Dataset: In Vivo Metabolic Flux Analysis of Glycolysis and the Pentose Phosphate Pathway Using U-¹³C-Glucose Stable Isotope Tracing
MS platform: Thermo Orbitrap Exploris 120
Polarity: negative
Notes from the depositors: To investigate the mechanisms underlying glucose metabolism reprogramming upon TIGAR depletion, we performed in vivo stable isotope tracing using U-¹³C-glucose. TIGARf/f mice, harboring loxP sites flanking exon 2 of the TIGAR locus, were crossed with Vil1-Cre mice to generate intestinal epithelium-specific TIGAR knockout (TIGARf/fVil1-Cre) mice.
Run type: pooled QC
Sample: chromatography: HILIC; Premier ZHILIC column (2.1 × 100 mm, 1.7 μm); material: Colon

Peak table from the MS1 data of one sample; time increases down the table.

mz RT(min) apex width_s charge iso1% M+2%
100.9880 5.15 5.9e4 8 - - -
119.0237 5.16 2.3e5 9 - - -
109.0155 5.16 2.3e5 6 - - -
74.0247 5.16 1.9e5 9 - - -
136.0264 5.16 1.6e5 9 - - -
108.0315 5.16 1.1e5 8 - - -
106.0285 5.16 1.0e5 10 - - -
72.9931 5.16 7.2e4 13 - - -
122.0233 5.16 5.3e4 10 - - -
142.0160 5.16 3.9e4 7 - - -
139.0069 5.16 3.8e4 3 - - -
94.0046 5.16 3.5e4 10 - - -
155.0235 5.16 3.5e4 4 - - -
83.0124 5.16 3.4e4 5 - - -
95.0363 5.16 3.2e4 3 - - -
86.0247 5.16 3.0e4 4 - - -
81.0049 5.16 2.3e4 6 - - -
101.0244 5.17 2.7e5 3 - - -
144.0316 5.17 2.2e5 9 - - -
99.9257 5.17 2.2e5 4 - - -
73.0295 5.17 1.9e5 9 - - -
112.0152 5.17 1.9e5 8 - - -
134.0107 5.17 1.8e5 6 - - -
129.0324 5.17 1.8e5 2 - - -
99.0087 5.17 1.7e5 7 - - -
84.0455 5.17 1.4e5 2 - - -
103.0532 5.17 1.1e5 2 - - -
92.0254 5.17 1.0e5 11 - - -
90.0097 5.17 9.1e4 10 - - -
94.9806 5.17 9.0e4 11 - - -
143.1077 5.17 5.6e4 5 - - -
82.0172 5.17 5.0e4 4 - - -
82.0298 5.17 4.4e4 2 - - -
123.0311 5.17 4.0e4 2 - - -
156.0192 5.17 3.8e4 4 - - -
136.0155 5.17 3.4e4 3 - - -
106.0173 5.17 3.3e4 3 - - -
115.9207 5.17 2.7e5 3 - - -
123.0187 5.17 1.6e5 7 - - -
145.1237 5.17 8.4e4 2 - - -
145.0395 5.17 5.0e4 10 - - -
158.0348 5.17 3.8e4 4 - - -
90.0277 5.17 3.8e4 10 - - -
76.0067 5.17 3.5e4 5 - - -
107.0363 5.17 2.8e4 5 - - -
110.0359 5.17 2.8e4 9 - - -
112.9992 5.18 1.2e5 9 - - -
149.0341 5.18 8.2e4 8 - - -
98.0247 5.18 7.8e4 3 - - -
119.0362 5.18 6.9e4 9 - - -
137.0103 5.18 5.5e4 8 - - -
107.0125 5.18 5.4e4 10 - - -
130.0283 5.18 4.3e4 3 - - -
94.0171 5.18 3.7e4 3 - - -
92.0128 5.19 1.7e5 9 - - -
147.0187 5.19 1.2e5 10 - - -
107.0237 5.19 1.0e5 10 - - -
111.0200 5.19 8.9e4 11 - - -
157.0395 5.19 5.8e4 10 - - -
103.0176 5.19 5.7e4 9 - - -
159.0297 5.19 5.4e4 3 - - -
143.0361 5.19 4.4e4 5 - - -
158.9390 5.20 1.7e5 42 - - -
130.0872 5.20 1.6e5 7 - - -
118.0510 5.20 3.6e4 32 - - -
75.0087 5.20 2.4e5 8 - - -
98.9490 5.20 6.8e4 19 - - -
138.0297 5.20 2.1e4 5 - - -
72.0091 5.22 1.8e5 4 - - -
113.0245 5.22 7.9e4 4 - - -
118.9987 5.22 2.4e4 5 - - -
149.0230 5.22 2.1e4 4 - - -
133.0270 5.22 1.9e5 5 - - -
126.9655 5.22 9.6e4 3 - - -
70.0298 5.22 6.4e4 5 - - -
123.9497 5.22 6.3e4 4 - - -
89.0374 5.22 4.7e4 4 - - -
117.9190 5.22 3.6e4 3 - - -
132.9234 5.22 3.2e4 5 - - -
143.9759 5.22 3.1e4 3 - - -
82.9442 5.22 2.5e4 3 - - -
83.9309 5.22 2.4e4 3 - - -
84.9906 5.23 2.2e5 3 - - -
73.0295 5.23 1.9e5 2 - - -
101.9337 5.23 1.8e5 3 - - -
116.9210 5.23 1.4e5 4 1 11 -
112.9856 5.23 1.1e5 8 - - -
98.9392 5.23 8.0e4 4 - - -
82.9541 5.23 5.1e4 13 - - -
102.9319 5.23 4.3e4 3 - - -
123.9710 5.23 4.1e4 3 - - -
85.9388 5.23 3.6e4 4 - - -
97.9313 5.23 1.9e4 5 - - -
104.0128 5.24 1.8e5 3 - - -
117.9287 5.24 1.6e5 3 - - -
121.0349 5.24 1.5e5 7 - - -
154.0121 5.24 9.1e4 5 - - -
130.0227 5.24 3.0e4 6 - - -
127.9635 5.24 2.7e4 4 - - -
142.9442 5.24 2.4e4 3 - - -
